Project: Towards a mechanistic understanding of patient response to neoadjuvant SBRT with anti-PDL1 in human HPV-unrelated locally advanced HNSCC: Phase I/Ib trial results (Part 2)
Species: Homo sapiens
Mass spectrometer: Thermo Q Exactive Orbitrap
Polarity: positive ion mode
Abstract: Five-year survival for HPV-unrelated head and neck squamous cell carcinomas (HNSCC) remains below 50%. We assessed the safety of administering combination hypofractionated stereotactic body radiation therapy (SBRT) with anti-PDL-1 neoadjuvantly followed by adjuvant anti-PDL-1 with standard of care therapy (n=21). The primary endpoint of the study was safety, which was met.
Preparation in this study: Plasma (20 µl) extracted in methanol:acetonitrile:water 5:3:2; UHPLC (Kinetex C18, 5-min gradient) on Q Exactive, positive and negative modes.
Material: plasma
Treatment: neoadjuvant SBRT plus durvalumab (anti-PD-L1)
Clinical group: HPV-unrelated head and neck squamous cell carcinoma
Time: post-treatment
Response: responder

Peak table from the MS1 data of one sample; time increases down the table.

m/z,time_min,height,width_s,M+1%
297.146,3.82,3.8e5,4,-
297.645,3.82,3.7e5,3,47
134.530,3.82,3.5e5,9,-
784.585,3.82,3.5e5,5,51
310.663,3.82,3.2e5,3,-
401.263,3.82,3.2e5,4,77
407.249,3.82,3.1e5,3,66
92.503,3.82,3.1e5,3,-
289.132,3.82,2.8e5,3,-
354.931,3.82,2.6e5,8,-
302.019,3.82,2.6e5,8,-
121.958,3.82,2.5e5,7,-
173.030,3.82,2.3e5,8,-
151.005,3.82,2.0e5,9,-
214.014,3.82,1.7e5,4,-
328.879,3.82,1.7e5,6,-
239.118,3.82,1.6e5,7,-
134.032,3.82,1.5e5,10,-
108.524,3.82,1.5e5,9,-
108.523,3.82,1.5e5,5,-
123.955,3.82,1.4e5,4,-
519.957,3.82,1.4e5,7,-
288.134,3.82,1.4e5,5,-
95.003,3.83,2.7e5,3,-
123.532,3.83,2.3e5,8,-
70.991,3.83,1.8e5,3,-
103.955,3.83,1.6e5,4,-
342.015,3.83,1.4e5,9,-
147.984,3.83,1.0e5,2,-
187.007,3.83,1.8e5,9,-
216.009,3.83,1.5e5,5,-
151.996,3.83,1.4e5,18,-
348.013,3.83,1.4e5,3,-
145.980,3.84,3.7e5,12,-
527.003,3.84,2.7e5,4,-
526.008,3.84,2.7e5,4,-
227.015,3.84,2.0e5,15,-
152.047,3.84,2.0e5,8,-
408.246,3.84,1.8e5,6,-
380.255,3.84,1.5e5,4,-
195.978,3.84,1.2e5,4,-
520.956,3.84,1.1e5,4,-
315.929,3.84,1.0e5,6,-
95.060,3.85,1.5e5,11,-
125.954,3.85,1.1e5,5,-
117.028,3.85,3.4e5,3,-
528.006,3.85,2.3e5,8,-
367.991,3.85,1.5e5,8,-
138.541,3.86,1.4e5,9,-
193.006,3.86,1.2e5,9,-
142.980,3.86,8.7e4,3,-
488.961,3.87,1.8e5,10,-
314.853,3.87,1.2e5,11,-
114.519,3.87,3.4e5,4,-
522.355,3.87,2.6e5,2,-
176.991,3.87,2.1e5,10,-
339.907,3.87,1.9e5,12,-
341.923,3.87,1.3e5,10,-
176.013,3.87,1.3e5,3,-
232.005,3.87,1.2e5,11,-
177.087,3.87,9.3e4,3,-
153.044,3.87,9.0e4,3,-
159.986,3.88,2.6e5,5,-
117.024,3.88,2.0e5,15,-
445.968,3.88,1.4e5,5,-
130.035,3.88,1.1e5,2,-
167.982,3.88,8.4e4,3,-
100.956,3.88,3.7e5,19,-
115.516,3.88,1.6e5,6,-
148.986,3.88,9.6e4,2,-
112.516,3.89,3.5e5,8,-
209.024,3.89,9.7e4,2,-
72.937,3.90,1.6e5,7,-
79.498,3.90,3.9e5,19,-
243.002,3.90,3.8e5,5,-
244.000,3.90,3.7e5,4,-
133.993,3.90,3.6e5,18,-
228.013,3.90,2.4e5,10,-
153.948,3.90,2.2e5,8,-
487.962,3.90,1.9e5,12,-
325.881,3.90,1.8e5,7,-
338.907,3.90,1.7e5,9,-
125.964,3.90,1.6e5,5,-
88.112,3.90,1.6e5,4,-
529.004,3.90,1.5e5,6,-
113.515,3.90,1.2e5,3,-
169.983,3.90,1.2e5,2,-
242.982,3.90,1.1e5,4,-
165.994,3.90,8.8e4,3,-
329.030,3.90,8.2e4,3,-
169.002,3.91,1.9e5,8,-
202.010,3.91,1.7e5,12,-
305.017,3.91,1.5e5,12,-
153.138,3.91,1.5e5,10,-
194.096,3.91,1.2e5,5,-
380.256,3.91,1.1e5,2,-
92.503,3.91,3.5e5,9,-
173.956,3.91,3.0e5,12,-
203.971,3.91,2.4e5,11,-
313.854,3.91,1.8e5,7,-
286.906,3.91,1.7e5,6,-
326.937,3.91,1.5e5,5,-
442.970,3.91,1.4e5,14,-
102.013,3.91,1.3e5,4,-
98.984,3.91,1.2e5,34,-
329.879,3.91,1.2e5,7,-
125.956,3.91,1.0e5,2,-
212.986,3.92,4.0e5,16,-
118.028,3.92,4.0e5,12,-
171.959,3.92,3.9e5,15,-
241.001,3.92,3.8e5,5,-
324.882,3.92,3.6e5,5,-
81.045,3.92,3.1e5,18,-
311.855,3.92,2.9e5,6,-
166.004,3.92,2.7e5,21,-
325.937,3.92,2.7e5,8,-
175.492,3.92,2.7e5,9,-
244.997,3.92,2.4e5,3,-
198.007,3.92,2.4e5,3,-
193.504,3.92,2.4e5,21,-
175.511,3.92,1.8e5,6,-
113.021,3.92,1.4e5,4,-
150.128,3.92,1.2e5,3,-
101.011,3.92,9.3e4,3,-
210.009,3.92,8.2e4,5,-
315.929,3.92,1.2e5,2,-
139.998,3.93,4.2e5,8,-
184.018,3.93,3.2e5,9,-
166.999,3.93,2.8e5,18,-
187.981,3.93,1.7e5,9,-
241.883,3.93,1.6e5,7,-
168.994,3.93,1.5e5,8,-
105.520,3.93,1.3e5,3,-
142.980,3.93,9.4e4,3,-
72.937,3.93,3.4e5,3,-
112.522,3.93,2.9e5,8,-
159.989,3.93,2.9e5,16,-
280.915,3.93,2.5e5,5,-
98.016,3.93,1.7e5,3,-
89.002,3.93,1.3e5,9,-
197.013,3.93,1.1e5,8,-
148.060,3.93,7.3e4,2,-
115.527,3.94,9.1e4,5,-
94.547,3.94,8.9e4,3,-
69.993,3.95,3.5e5,5,-
130.035,3.95,1.7e5,3,-
162.993,3.95,1.3e5,8,-
237.954,3.95,8.4e4,2,-
82.065,3.95,3.8e5,26,-
125.972,3.95,3.6e5,21,-
222.016,3.95,3.5e5,11,-
326.920,3.95,3.2e5,3,-
322.883,3.95,3.1e5,5,-
129.959,3.95,3.1e5,7,-
137.998,3.95,2.8e5,17,-
308.857,3.95,2.7e5,4,-
133.927,3.95,2.5e5,10,-
326.880,3.95,2.4e5,9,-
193.989,3.95,2.4e5,17,-
310.856,3.95,2.3e5,6,-
121.023,3.95,2.3e5,2,-
197.037,3.95,2.3e5,7,-
142.962,3.95,2.0e5,7,-
234.956,3.95,2.0e5,2,-
183.982,3.95,1.9e5,3,-
190.967,3.95,1.8e5,6,-
219.981,3.95,1.7e5,8,-
231.993,3.95,1.4e5,3,-
105.963,3.95,1.4e5,16,-
142.997,3.95,1.4e5,9,-
107.517,3.95,1.3e5,8,-
150.988,3.95,1.3e5,12,-
316.851,3.95,1.3e5,6,-
242.022,3.95,1.2e5,8,-
302.920,3.95,9.5e4,2,-
277.859,3.95,9.3e4,7,-
113.071,3.95,8.3e4,3,-
280.858,3.95,8.1e4,5,-
196.993,3.96,2.4e5,21,-
247.943,3.96,2.2e5,10,-
230.005,3.96,2.0e5,5,-
203.994,3.96,1.9e5,2,-
327.918,3.96,1.8e5,9,-
316.891,3.96,1.7e5,3,-
312.854,3.96,1.5e5,8,-
169.006,3.96,1.5e5,7,-
100.932,3.96,1.3e5,3,-
96.515,3.96,1.3e5,12,-
85.067,3.96,1.1e5,10,-
67.996,3.96,9.5e4,7,-
90.005,3.96,2.3e5,8,-
119.523,3.96,1.6e5,5,-
178.026,3.96,1.1e5,6,-
348.014,3.96,1.0e5,15,-
108.523,3.96,9.5e4,5,-
69.994,3.97,3.3e5,8,-
184.023,3.97,1.7e5,12,-
115.516,3.97,1.6e5,4,-
311.970,3.97,1.3e5,7,-
113.021,3.97,1.3e5,3,-
89.011,3.97,1.2e5,3,-
189.489,3.97,1.2e5,3,-
490.997,3.97,1.2e5,6,-
117.529,3.97,8.9e4,4,-
313.469,3.97,1.2e5,3,-
131.035,3.98,3.6e5,2,-
88.112,3.98,1.1e5,6,-
98.016,3.98,1.1e5,6,-
170.980,3.98,8.9e4,2,-
129.953,3.98,7.9e4,4,-
72.937,3.98,3.9e5,4,-
139.963,3.98,3.3e5,12,-
223.014,3.98,1.5e5,7,-
312.970,3.98,1.1e5,5,-
332.911,3.99,2.5e5,16,-
165.994,3.99,1.2e5,11,-
78.999,3.99,9.5e4,8,-
316.927,3.99,9.2e4,19,-
484.964,3.99,9.0e4,6,-
104.030,3.99,6.7e4,2,-
102.535,4.00,1.7e5,7,-
105.520,4.00,1.3e5,5,-
129.524,4.00,8.1e4,4,-
147.984,4.00,1.0e5,5,-
197.001,4.01,4.2e5,14,-
114.964,4.01,3.9e5,13,-
125.964,4.01,2.3e5,17,-
201.991,4.01,2.2e5,15,-
127.972,4.01,1.6e5,19,-
229.011,4.01,1.5e5,22,-
187.981,4.01,1.4e5,9,-
267.901,4.01,1.4e5,14,-
170.985,4.01,1.2e5,10,-
144.043,4.01,1.2e5,17,-
288.891,4.01,1.0e5,7,-
169.484,4.01,1.0e5,5,-
188.512,4.01,9.7e4,12,-
217.954,4.01,9.6e4,3,-
280.858,4.01,7.8e4,3,-
184.961,4.01,7.1e4,3,-
96.961,4.01,4.1e5,12,-
161.494,4.01,2.8e5,8,-
299.912,4.01,2.7e5,13,-
147.970,4.01,2.4e5,9,-
319.889,4.01,1.8e5,9,-
168.484,4.01,1.6e5,12,-
212.011,4.01,1.5e5,7,-
302.920,4.01,1.1e5,3,-
148.060,4.01,9.9e4,3,-
108.525,4.01,8.9e4,3,-
96.972,4.01,8.5e4,7,-
159.965,4.01,6.4e4,2,-
127.967,4.02,3.6e5,20,-
99.010,4.02,2.8e5,10,-
126.955,4.02,2.5e5,17,-
187.984,4.02,1.9e5,11,-
87.004,4.02,1.4e5,9,-
112.956,4.02,1.1e5,9,-
115.979,4.02,9.9e4,5,-
335.909,4.03,1.6e5,12,-
193.999,4.03,1.4e5,16,-
275.938,4.03,1.2e5,5,-
169.983,4.03,1.0e5,12,-
283.263,4.03,8.9e4,6,-
303.918,4.03,7.5e4,3,-
304.891,4.03,3.8e5,14,-
142.967,4.03,1.2e5,10,-
193.006,4.03,1.0e5,9,-
124.978,4.03,8.6e4,6,-
176.958,4.03,7.5e4,2,-
135.992,4.04,3.0e5,16,-
313.928,4.04,2.5e5,3,-
202.509,4.04,1.4e5,4,-
113.007,4.04,1.3e5,2,-
296.861,4.04,1.3e5,4,-
219.981,4.04,1.2e5,8,-
407.825,4.04,1.1e5,4,-
271.894,4.04,9.8e4,2,-
306.916,4.04,9.8e4,4,-
159.006,4.04,9.6e4,2,-
137.964,4.04,8.8e4,8,-
195.024,4.04,5.8e4,3,-
183.985,4.04,2.9e5,5,-
129.951,4.04,9.1e4,10,-
235.973,4.04,9.1e4,6,-
194.005,4.04,7.0e4,2,-
91.502,4.04,6.3e4,3,-
117.028,4.05,3.1e5,4,-
138.480,4.05,2.3e5,9,-
250.075,4.06,5.9e4,2,-
167.991,4.06,1.4e5,4,-
170.980,4.06,8.0e4,5,-
158.154,4.06,7.4e4,2,-
294.862,4.07,3.2e5,10,-
142.984,4.07,3.0e5,7,-
197.992,4.07,2.9e5,14,-
145.035,4.07,2.5e5,23,-
310.857,4.07,1.6e5,4,-
315.929,4.07,1.4e5,18,-
303.883,4.07,1.1e5,14,-
92.006,4.07,8.6e4,5,-
107.517,4.07,8.0e4,4,-
164.001,4.07,7.0e4,5,-
289.888,4.07,2.4e5,15,-
326.937,4.07,1.5e5,16,-
138.991,4.07,1.5e5,2,-
249.943,4.07,8.4e4,11,-
242.022,4.07,7.6e4,2,-
101.011,4.07,6.0e4,4,-
120.025,4.08,2.4e5,3,-
276.896,4.08,1.8e5,14,-
383.982,4.08,9.9e4,5,-
314.853,4.08,8.0e4,9,-
153.138,4.08,7.5e4,4,-
101.011,4.08,7.2e4,4,-
295.896,4.09,1.3e5,10,-
170.981,4.09,8.6e4,5,-
204.967,4.09,8.5e4,24,-
84.057,4.09,3.6e5,6,-
169.997,4.09,2.4e5,12,-
167.982,4.09,1.4e5,16,-
241.998,4.09,1.2e5,11,-
152.047,4.09,1.2e5,3,-
280.931,4.09,1.1e5,8,-
338.908,4.09,8.9e4,4,-
278.936,4.09,8.4e4,6,-
117.965,4.09,6.3e4,5,-
210.024,4.10,3.4e5,16,-
195.088,4.10,1.2e5,20,-
189.980,4.10,7.6e4,2,-
329.030,4.10,5.7e4,3,-
172.996,4.10,5.6e4,3,-
133.033,4.10,2.3e5,4,-
204.024,4.10,1.5e5,14,-
159.965,4.10,7.3e4,16,-
96.515,4.10,6.7e4,12,-
224.076,4.11,3.1e5,12,-
142.123,4.11,6.3e4,3,-
306.916,4.11,9.3e4,20,-
113.021,4.11,9.2e4,6,-
306.891,4.12,2.4e5,14,-
214.003,4.12,2.1e5,20,-
217.998,4.12,1.4e5,12,-
205.045,4.12,1.3e5,13,-
163.998,4.12,1.0e5,16,-
191.993,4.12,9.3e4,14,-
125.956,4.12,8.4e4,8,-
181.996,4.12,8.0e4,8,-
121.971,4.12,8.0e4,12,-
100.932,4.12,6.1e4,3,-
121.958,4.12,5.1e4,3,-
120.025,4.12,2.1e5,4,-
162.002,4.12,1.4e5,13,-
184.961,4.12,9.4e4,7,-
244.997,4.12,9.1e4,13,-
149.966,4.12,7.8e4,8,-
277.965,4.12,6.2e4,8,-
164.995,4.13,1.2e5,15,-
305.919,4.13,1.0e5,18,-
236.938,4.13,7.8e4,11,-
252.936,4.13,6.3e4,11,-
189.959,4.13,1.8e5,14,-
161.003,4.13,1.4e5,16,-
209.946,4.13,6.4e4,3,-
210.009,4.13,6.1e4,14,-
189.997,4.14,1.2e5,11,-
192.990,4.14,9.3e4,10,-
185.115,4.14,1.3e5,16,-
313.854,4.14,7.7e4,12,-
290.912,4.14,5.6e4,20,-
278.897,4.15,1.3e5,7,-
342.015,4.15,9.6e4,7,-
228.986,4.15,6.7e4,4,-
125.038,4.15,5.8e4,4,-
219.981,4.15,5.5e4,2,-
381.986,4.16,3.0e5,12,-
297.861,4.16,1.7e5,9,-
156.966,4.16,1.5e5,22,-
215.010,4.16,9.5e4,11,-
315.852,4.16,8.4e4,3,-
161.494,4.16,6.8e4,4,-
175.492,4.16,6.0e4,3,-
136.022,4.16,5.3e4,3,-
224.039,4.16,5.1e4,6,-
205.009,4.16,4.8e4,8,-
272.901,4.16,4.3e4,2,-
307.889,4.17,2.4e5,18,-
308.887,4.17,7.5e4,18,-
212.012,4.17,5.9e4,5,-
193.006,4.17,5.8e4,9,-
188.998,4.17,1.2e5,14,-
357.008,4.17,7.2e4,20,-
92.006,4.17,6.2e4,3,-
152.047,4.17,5.5e4,2,-
105.520,4.17,4.2e4,7,-
101.011,4.18,8.0e4,4,-
269.902,4.18,4.8e4,2,-
355.011,4.19,1.2e5,31,-
141.952,4.19,6.4e4,2,-
214.012,4.19,5.0e4,4,-
